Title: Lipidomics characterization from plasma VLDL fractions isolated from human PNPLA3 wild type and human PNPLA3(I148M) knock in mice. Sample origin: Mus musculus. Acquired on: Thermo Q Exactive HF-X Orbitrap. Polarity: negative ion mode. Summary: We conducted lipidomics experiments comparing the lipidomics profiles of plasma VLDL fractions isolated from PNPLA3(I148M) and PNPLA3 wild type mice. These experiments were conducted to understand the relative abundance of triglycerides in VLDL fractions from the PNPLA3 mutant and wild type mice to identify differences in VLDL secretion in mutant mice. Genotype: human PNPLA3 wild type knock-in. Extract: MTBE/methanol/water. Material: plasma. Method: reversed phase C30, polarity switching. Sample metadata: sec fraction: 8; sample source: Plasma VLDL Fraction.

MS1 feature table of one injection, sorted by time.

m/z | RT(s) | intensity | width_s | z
701.5850 | 932 | 7.9e4 | 9 | -
301.5283 | 932 | 5.9e4 | 7 | -
325.9557 | 932 | 4.7e4 | 11 | -
239.9028 | 933 | 8.4e4 | 32 | -
301.5241 | 933 | 7.2e4 | 6 | -
756.9453 | 934 | 1.0e5 | 16 | -
511.4735 | 934 | 7.7e4 | 15 | -
527.4668 | 934 | 5.4e4 | 7 | -
540.9237 | 935 | 4.8e4 | 5 | -
582.9080 | 936 | 7.4e4 | 10 | -
230.0414 | 936 | 6.2e4 | 8 | -
534.9315 | 936 | 5.4e4 | 19 | -
540.8576 | 937 | 1.0e5 | 9 | -
709.6469 | 937 | 9.6e4 | 11 | -
248.7304 | 938 | 1.0e5 | 11 | -
248.8263 | 938 | 9.7e4 | 5 | -
245.9890 | 938 | 7.7e4 | 25 | -
311.0477 | 938 | 6.6e4 | 13 | -
278.1110 | 939 | 8.3e4 | 29 | -
249.2140 | 939 | 6.4e4 | 10 | -
731.6224 | 939 | 6.1e4 | 11 | -
209.1542 | 939 | 5.4e4 | 5 | -
758.9416 | 940 | 4.7e4 | 8 | -
248.9495 | 940 | 1.6e5 | 7 | -
482.9577 | 940 | 1.0e5 | 28 | -
719.5882 | 940 | 6.0e4 | 7 | -
355.0871 | 941 | 8.3e4 | 42 | -
634.8810 | 941 | 5.5e4 | 16 | -
393.9433 | 942 | 6.3e4 | 15 | -
249.0088 | 944 | 1.6e5 | 11 | -
602.8539 | 944 | 6.2e4 | 9 | -
292.0904 | 944 | 5.2e4 | 9 | -
514.9214 | 944 | 5.1e4 | 6 | -
358.8993 | 945 | 6.5e4 | 11 | -
202.9179 | 946 | 9.8e4 | 77 | -
1029.8708 | 946 | 8.7e4 | 11 | -
610.8426 | 947 | 9.0e4 | 19 | -
685.5895 | 948 | 1.5e5 | 8 | 1
249.1194 | 948 | 9.7e4 | 33 | -
640.8102 | 948 | 8.0e4 | 43 | -
536.8639 | 948 | 8.0e4 | 20 | -
362.9413 | 948 | 7.9e4 | 41 | -
329.1582 | 948 | 6.5e4 | 15 | -
266.9102 | 948 | 5.7e4 | 4 | -
390.8712 | 948 | 4.6e4 | 6 | -
243.0604 | 949 | 8.7e4 | 27 | -
484.9549 | 949 | 7.9e4 | 41 | -
216.1178 | 949 | 4.7e4 | 9 | -
228.9054 | 950 | 1.0e5 | 32 | -
582.9086 | 950 | 7.8e4 | 39 | -
236.9296 | 951 | 1.5e5 | 14 | -
371.9013 | 951 | 8.2e4 | 14 | -
582.8819 | 952 | 7.6e4 | 20 | -
231.1102 | 952 | 6.2e4 | 16 | -
500.9064 | 952 | 5.1e4 | 10 | -
208.0725 | 954 | 8.0e4 | 40 | -
770.9602 | 954 | 7.0e4 | 7 | -
292.0905 | 954 | 6.9e4 | 7 | -
624.8601 | 955 | 1.3e5 | 7 | -
652.8288 | 955 | 8.4e4 | 19 | -
550.9449 | 955 | 7.7e4 | 23 | -
455.4116 | 955 | 7.2e4 | 11 | -
224.9269 | 955 | 1.3e5 | 7 | -
414.1248 | 955 | 9.7e4 | 10 | -
527.4668 | 955 | 8.7e4 | 28 | -
610.8429 | 955 | 7.4e4 | 6 | -
287.0695 | 956 | 1.0e5 | 64 | -
550.8806 | 956 | 9.5e4 | 18 | -
219.0983 | 956 | 6.0e4 | 9 | -
499.4364 | 956 | 5.9e4 | 10 | -
230.0975 | 956 | 5.6e4 | 11 | -
248.8291 | 957 | 1.0e5 | 55 | -
540.8582 | 957 | 8.8e4 | 11 | -
840.9465 | 957 | 7.6e4 | 29 | -
590.8975 | 958 | 7.2e4 | 21 | -
457.1670 | 958 | 5.2e4 | 5 | -
568.8928 | 959 | 1.1e5 | 48 | -
259.9359 | 959 | 9.3e4 | 43 | -
540.9232 | 960 | 7.2e4 | 7 | -
555.4982 | 960 | 6.5e4 | 14 | -
756.9454 | 963 | 9.3e4 | 44 | -
315.0819 | 963 | 8.0e4 | 20 | -
249.2138 | 963 | 7.5e4 | 6 | -
413.0906 | 963 | 5.6e4 | 12 | -
509.4940 | 963 | 8.4e4 | 25 | -
346.9972 | 963 | 7.0e4 | 6 | -
209.1542 | 963 | 6.4e4 | 40 | -
719.5884 | 964 | 7.6e4 | 6 | -
616.8710 | 964 | 6.3e4 | 8 | -
425.4005 | 965 | 9.9e4 | 19 | -
300.0816 | 965 | 8.4e4 | 26 | -
1029.8716 | 965 | 7.5e4 | 8 | -
218.0780 | 965 | 6.9e4 | 5 | -
471.9435 | 965 | 6.6e4 | 10 | -
483.4427 | 966 | 1.2e5 | 82 | -
325.1844 | 966 | 1.0e5 | 81 | -
560.8760 | 966 | 9.3e4 | 11 | -
301.1152 | 966 | 7.6e4 | 26 | -
231.0484 | 966 | 6.9e4 | 17 | -
467.9482 | 966 | 5.4e4 | 6 | -
235.9192 | 967 | 8.2e4 | 47 | -
262.9896 | 968 | 1.0e5 | 61 | -
709.6467 | 968 | 7.7e4 | 11 | -
642.8074 | 968 | 6.6e4 | 11 | -
232.9320 | 969 | 1.3e5 | 16 | -
536.9293 | 969 | 1.1e5 | 70 | -
539.5050 | 969 | 7.1e4 | 23 | -
266.9105 | 969 | 6.3e4 | 18 | -
552.9426 | 970 | 8.6e4 | 20 | -
225.8971 | 970 | 1.3e5 | 4 | -
814.6014 | 970 | 8.4e4 | 4 | -
312.9113 | 970 | 7.0e4 | 9 | -
235.9331 | 970 | 6.5e4 | 7 | -
439.8889 | 970 | 5.8e4 | 5 | -
229.9376 | 970 | 5.2e4 | 10 | -
609.5586 | 971 | 1.1e5 | 10 | -
677.5458 | 971 | 9.8e4 | 7 | -
393.9434 | 971 | 6.2e4 | 14 | -
228.9818 | 971 | 4.4e4 | 7 | -
224.9302 | 972 | 1.6e5 | 25 | -
536.8639 | 972 | 8.4e4 | 117 | -
219.0984 | 972 | 8.0e4 | 11 | -
731.6233 | 973 | 6.5e4 | 8 | -
224.9260 | 974 | 9.9e4 | 11 | -
288.9365 | 974 | 9.7e4 | 19 | -
357.1529 | 975 | 8.5e4 | 17 | -
455.4114 | 975 | 7.1e4 | 12 | -
372.1275 | 975 | 5.6e4 | 5 | -
259.9360 | 976 | 7.0e4 | 17 | -
762.6017 | 976 | 6.1e4 | 12 | -
231.1101 | 977 | 8.6e4 | 8 | -
208.0493 | 977 | 7.5e4 | 6 | -
239.9028 | 977 | 6.6e4 | 17 | -
232.9319 | 978 | 1.2e5 | 22 | -
238.0079 | 978 | 9.1e4 | 10 | -
390.8719 | 978 | 6.4e4 | 8 | -
346.9972 | 979 | 1.0e5 | 15 | -
278.1109 | 979 | 8.3e4 | 24 | -
358.0872 | 979 | 5.2e4 | 6 | -
425.4004 | 980 | 7.8e4 | 7 | -
203.0601 | 980 | 7.1e4 | 5 | -
365.8846 | 980 | 6.5e4 | 9 | -
260.9160 | 981 | 9.8e4 | 13 | -
455.1515 | 981 | 8.1e4 | 23 | -
652.8289 | 982 | 7.8e4 | 22 | -
540.8577 | 982 | 7.4e4 | 18 | -
375.1641 | 982 | 6.6e4 | 6 | -
250.1601 | 983 | 8.3e4 | 21 | -
216.1178 | 983 | 7.3e4 | 43 | -
642.8075 | 983 | 6.0e4 | 8 | -
339.9048 | 984 | 7.5e4 | 11 | -
1029.8730 | 984 | 6.8e4 | 6 | -
249.1197 | 985 | 8.8e4 | 20 | -
484.9547 | 985 | 8.0e4 | 27 | -
228.9054 | 985 | 1.0e5 | 34 | -
264.9343 | 986 | 8.3e4 | 5 | -
523.5098 | 986 | 7.9e4 | 10 | -
482.9575 | 986 | 7.4e4 | 25 | -
249.0142 | 986 | 7.4e4 | 7 | -
499.4355 | 986 | 6.8e4 | 13 | -
203.0600 | 986 | 5.4e4 | 6 | -
231.1101 | 989 | 8.3e4 | 26 | -
814.6016 | 989 | 8.2e4 | 12 | -
540.8576 | 990 | 8.8e4 | 34 | -
393.9434 | 990 | 6.0e4 | 8 | -
247.7947 | 991 | 8.8e4 | 21 | -
362.9416 | 991 | 8.1e4 | 26 | -
582.9087 | 991 | 6.8e4 | 17 | -
454.4357 | 991 | 6.7e4 | 9 | -
230.0975 | 991 | 6.7e4 | 21 | -
238.0077 | 991 | 6.1e4 | 9 | -
266.9105 | 991 | 5.9e4 | 4 | -
208.0725 | 992 | 8.3e4 | 20 | -
357.1529 | 992 | 7.5e4 | 20 | -
248.8301 | 992 | 1.0e5 | 18 | -
709.6474 | 992 | 9.9e4 | 27 | -
550.8807 | 992 | 8.0e4 | 26 | -
455.4111 | 992 | 5.6e4 | 11 | -
468.4509 | 993 | 7.8e4 | 8 | -
719.5872 | 993 | 7.8e4 | 16 | -
1029.8728 | 993 | 7.7e4 | 11 | -
550.9452 | 993 | 7.6e4 | 7 | -
250.9643 | 993 | 6.5e4 | 10 | -
224.9262 | 994 | 1.2e5 | 11 | -
249.1164 | 995 | 7.8e4 | 7 | -
736.5850 | 995 | 5.7e4 | 7 | -
218.0780 | 996 | 7.3e4 | 11 | -
285.9091 | 997 | 1.2e5 | 35 | -
552.9427 | 997 | 9.5e4 | 11 | -
610.8421 | 997 | 8.5e4 | 13 | -
249.2143 | 997 | 7.8e4 | 7 | -
219.0984 | 998 | 8.6e4 | 19 | -
288.9363 | 998 | 7.7e4 | 9 | -
329.1584 | 999 | 1.1e5 | 35 | -
386.1301 | 999 | 7.0e4 | 26 | -
248.7298 | 1000 | 1.2e5 | 18 | -
523.5096 | 1000 | 8.3e4 | 16 | -
652.8289 | 1000 | 7.8e4 | 59 | -
301.5256 | 1000 | 6.3e4 | 19 | -
550.9454 | 1000 | 8.1e4 | 11 | -
701.5848 | 1001 | 8.7e4 | 27 | -
248.8287 | 1002 | 1.1e5 | 18 | -
770.9612 | 1002 | 7.7e4 | 17 | -
239.9028 | 1002 | 6.4e4 | 11 | -
203.0598 | 1002 | 5.3e4 | 6 | -
568.8926 | 1003 | 1.0e5 | 16 | -
668.8404 | 1003 | 5.4e4 | 10 | -
208.0494 | 1004 | 5.1e4 | 6 | -
454.4352 | 1005 | 6.4e4 | 11 | -
224.9300 | 1006 | 1.5e5 | 24 | -
537.5263 | 1006 | 4.4e4 | 5 | -
249.1196 | 1007 | 1.0e5 | 17 | -
259.9359 | 1007 | 8.1e4 | 11 | -
248.7300 | 1007 | 1.0e5 | 18 | -
216.1178 | 1008 | 7.5e4 | 24 | -
427.9714 | 1009 | 7.8e4 | 26 | -
311.1692 | 1010 | 1.2e5 | 48 | -
301.1152 | 1010 | 7.9e4 | 26 | -
507.2077 | 1011 | 8.9e4 | 70 | -
762.6023 | 1011 | 7.8e4 | 38 | -
230.0974 | 1011 | 6.6e4 | 9 | -
582.8817 | 1012 | 1.0e5 | 37 | -
329.1585 | 1012 | 9.2e4 | 11 | -
315.0819 | 1012 | 7.9e4 | 8 | -
238.0077 | 1012 | 7.4e4 | 13 | -
219.0985 | 1012 | 7.1e4 | 6 | -
243.0604 | 1013 | 1.0e5 | 36 | -
770.9611 | 1013 | 9.7e4 | 30 | -
538.9264 | 1013 | 9.3e4 | 48 | -
346.9972 | 1013 | 8.4e4 | 14 | -
484.9552 | 1013 | 5.7e4 | 4 | -
590.8973 | 1013 | 5.2e4 | 8 | -
369.1031 | 1014 | 1.1e5 | 106 | -
248.8309 | 1014 | 7.6e4 | 4 | -
640.8100 | 1014 | 6.5e4 | 7 | -
264.9344 | 1014 | 6.4e4 | 4 | -
467.9481 | 1014 | 7.4e4 | 14 | -
390.8713 | 1015 | 5.9e4 | 7 | -
278.1110 | 1017 | 1.1e5 | 35 | -
249.1167 | 1017 | 7.9e4 | 14 | -
239.9028 | 1017 | 7.6e4 | 18 | -
497.4581 | 1017 | 7.4e4 | 23 | -
231.0484 | 1017 | 6.8e4 | 28 | -
292.0903 | 1017 | 5.7e4 | 9 | -
500.9060 | 1017 | 5.4e4 | 8 | -
554.8741 | 1018 | 1.0e5 | 66 | -
306.9194 | 1018 | 8.5e4 | 12 | -
285.9091 | 1018 | 8.1e4 | 8 | -
247.9834 | 1018 | 7.2e4 | 7 | -
482.9574 | 1018 | 6.9e4 | 8 | -
355.0871 | 1019 | 9.6e4 | 82 | -
413.0908 | 1019 | 6.6e4 | 6 | -
352.8541 | 1020 | 8.9e4 | 8 | -
568.8932 | 1020 | 7.8e4 | 6 | -
358.0867 | 1021 | 6.9e4 | 17 | -
922.9467 | 1021 | 6.5e4 | 8 | -
219.0984 | 1021 | 6.1e4 | 8 | -
228.9053 | 1022 | 1.8e5 | 16 | -
709.6475 | 1022 | 8.0e4 | 32 | -
539.5052 | 1022 | 7.1e4 | 25 | -
857.6759 | 1022 | 1.0e5 | 8 | -
241.0946 | 1022 | 7.0e4 | 30 | -
262.9896 | 1022 | 6.6e4 | 9 | -
266.9104 | 1023 | 7.7e4 | 51 | -
472.9360 | 1023 | 7.1e4 | 11 | -
703.5919 | 1025 | 1.0e5 | 7 | -
249.2141 | 1025 | 8.6e4 | 13 | -
248.8276 | 1025 | 8.4e4 | 13 | -
439.8891 | 1025 | 6.6e4 | 16 | -
693.6529 | 1026 | 1.1e5 | 7 | -
814.6018 | 1026 | 8.5e4 | 43 | -
840.9460 | 1026 | 8.1e4 | 33 | -
522.9099 | 1026 | 5.0e4 | 11 | -
224.9262 | 1027 | 1.4e5 | 25 | -
301.5273 | 1027 | 6.9e4 | 26 | -
731.6222 | 1028 | 1.0e5 | 42 | -
329.1587 | 1028 | 8.9e4 | 6 | -
301.1153 | 1028 | 8.8e4 | 17 | -
250.1600 | 1028 | 8.8e4 | 21 | -
247.7948 | 1028 | 7.6e4 | 21 | -
550.9450 | 1028 | 7.2e4 | 18 | -
244.1066 | 1028 | 6.5e4 | 13 | -
235.9192 | 1029 | 8.7e4 | 53 | -
468.4510 | 1029 | 7.6e4 | 18 | -
690.9554 | 1029 | 7.3e4 | 10 | -
236.9297 | 1030 | 1.3e5 | 41 | -
249.1190 | 1030 | 8.7e4 | 35 | -
209.9266 | 1030 | 6.8e4 | 17 | -
218.0781 | 1031 | 8.0e4 | 23 | -
386.1298 | 1032 | 7.1e4 | 16 | -
458.8946 | 1032 | 6.6e4 | 15 | -
756.9454 | 1033 | 9.6e4 | 66 | -
537.5255 | 1033 | 9.0e4 | 20 | -
248.8308 | 1033 | 8.9e4 | 15 | -
414.1247 | 1033 | 8.8e4 | 33 | -
231.0486 | 1033 | 6.5e4 | 16 | -
413.0905 | 1033 | 6.5e4 | 8 | -
411.3849 | 1033 | 5.4e4 | 12 | -
292.0902 | 1033 | 5.3e4 | 6 | -
306.9194 | 1034 | 9.2e4 | 33 | -
536.9294 | 1035 | 9.3e4 | 49 | -
550.8802 | 1035 | 9.2e4 | 32 | -
230.0414 | 1035 | 8.8e4 | 108 | -
287.0698 | 1035 | 8.3e4 | 26 | -
262.9897 | 1035 | 7.6e4 | 5 | -
313.0465 | 1035 | 7.4e4 | 13 | -
658.8203 | 1036 | 7.5e4 | 8 | -
640.8097 | 1036 | 6.8e4 | 21 | -
425.4002 | 1036 | 5.4e4 | 10 | -
568.8927 | 1037 | 9.1e4 | 19 | -
219.0984 | 1037 | 8.3e4 | 10 | -
245.9889 | 1037 | 6.4e4 | 9 | -
590.8985 | 1037 | 5.8e4 | 12 | -
203.0601 | 1037 | 5.2e4 | 9 | -
582.9089 | 1037 | 7.7e4 | 42 | -
1029.8730 | 1037 | 6.5e4 | 6 | -
352.8543 | 1038 | 8.0e4 | 4 | -
762.6027 | 1038 | 6.9e4 | 14 | -
455.4114 | 1038 | 6.5e4 | 14 | -
238.0077 | 1038 | 5.6e4 | 18 | -
249.0100 | 1039 | 1.5e5 | 14 | -
248.8270 | 1040 | 8.9e4 | 21 | -
467.9482 | 1040 | 6.5e4 | 13 | -
427.9717 | 1040 | 6.4e4 | 9 | -
208.0493 | 1040 | 6.2e4 | 14 | -
582.8821 | 1040 | 6.2e4 | 16 | -
344.0910 | 1041 | 7.0e4 | 6 | -
247.9833 | 1042 | 9.9e4 | 13 | -
301.1153 | 1042 | 8.1e4 | 7 | -
358.0868 | 1043 | 7.2e4 | 12 | -
372.1273 | 1043 | 6.4e4 | 11 | -
535.9352 | 1043 | 5.9e4 | 5 | -
224.9257 | 1044 | 1.2e5 | 6 | -
567.5365 | 1044 | 6.6e4 | 5 | -
511.4737 | 1044 | 1.6e5 | 95 | -
248.7295 | 1044 | 1.2e5 | 45 | -
273.1204 | 1044 | 7.6e4 | 15 | -
248.9323 | 1045 | 1.0e5 | 7 | -
540.8579 | 1045 | 9.5e4 | 26 | -
500.9072 | 1045 | 7.7e4 | 9 | -
582.8818 | 1045 | 6.9e4 | 13 | -
300.0815 | 1046 | 7.5e4 | 14 | -
731.6218 | 1046 | 6.2e4 | 16 | -
260.9161 | 1047 | 9.9e4 | 75 | -
367.9069 | 1047 | 6.2e4 | 24 | -
390.8711 | 1048 | 7.1e4 | 13 | -
743.5956 | 1048 | 6.9e4 | 10 | -
247.9833 | 1048 | 5.3e4 | 7 | -
232.9319 | 1049 | 1.4e5 | 42 | -
225.8970 | 1049 | 1.3e5 | 27 | -
250.9807 | 1049 | 1.3e5 | 148 | -
317.9656 | 1049 | 1.2e5 | 62 | -
249.1160 | 1049 | 8.8e4 | 9 | -
247.7947 | 1049 | 8.1e4 | 18 | -
230.0975 | 1050 | 8.0e4 | 18 | -
249.2142 | 1051 | 9.3e4 | 17 | -
325.1845 | 1052 | 1.0e5 | 35 | -
568.8929 | 1052 | 8.2e4 | 6 | -
534.9318 | 1052 | 7.4e4 | 11 | -
259.9358 | 1052 | 6.5e4 | 7 | -
337.9063 | 1053 | 9.1e4 | 18 | -
248.8296 | 1053 | 8.4e4 | 18 | -
762.6019 | 1053 | 7.9e4 | 26 | -
262.9896 | 1054 | 1.0e5 | 19 | -
701.5850 | 1054 | 9.8e4 | 31 | -
656.8228 | 1054 | 9.7e4 | 19 | -
328.9042 | 1054 | 7.6e4 | 6 | -
346.9974 | 1054 | 7.6e4 | 17 | -
528.4702 | 1055 | 8.8e4 | 10 | -
362.9414 | 1056 | 1.1e5 | 144 | -
238.9318 | 1056 | 8.7e4 | 26 | -
640.8097 | 1056 | 7.1e4 | 16 | -
323.0360 | 1056 | 6.8e4 | 4 | -
241.0944 | 1056 | 6.8e4 | 6 | -
457.1672 | 1056 | 5.5e4 | 13 | -
278.1110 | 1057 | 9.5e4 | 23 | -
552.9422 | 1057 | 7.3e4 | 12 | -
814.6017 | 1058 | 1.1e5 | 24 | -
287.0693 | 1058 | 1.0e5 | 22 | -
427.1561 | 1058 | 8.0e4 | 5 | -
550.9448 | 1058 | 7.1e4 | 8 | -
371.9015 | 1059 | 1.1e5 | 40 | -
396.8914 | 1059 | 1.0e5 | 174 | -
467.9480 | 1059 | 9.7e4 | 18 | -
239.9029 | 1059 | 8.1e4 | 14 | -
311.1691 | 1059 | 1.0e5 | 44 | -
984.8435 | 1059 | 7.1e4 | 7 | -
390.8712 | 1059 | 5.8e4 | 4 | -
227.0281 | 1060 | 9.1e4 | 117 | -
500.9060 | 1060 | 8.6e4 | 5 | -
414.1247 | 1060 | 8.3e4 | 28 | -
375.1641 | 1060 | 5.8e4 | 8 | -
357.1529 | 1061 | 1.1e5 | 57 | -
658.8194 | 1061 | 8.6e4 | 4 | -
484.9550 | 1061 | 8.2e4 | 22 | -
372.1267 | 1061 | 7.5e4 | 11 | -
225.8971 | 1062 | 1.1e5 | 18 | -
920.9525 | 1062 | 7.0e4 | 10 | -
442.8948 | 1062 | 5.6e4 | 11 | -
358.0864 | 1063 | 7.1e4 | 10 | -
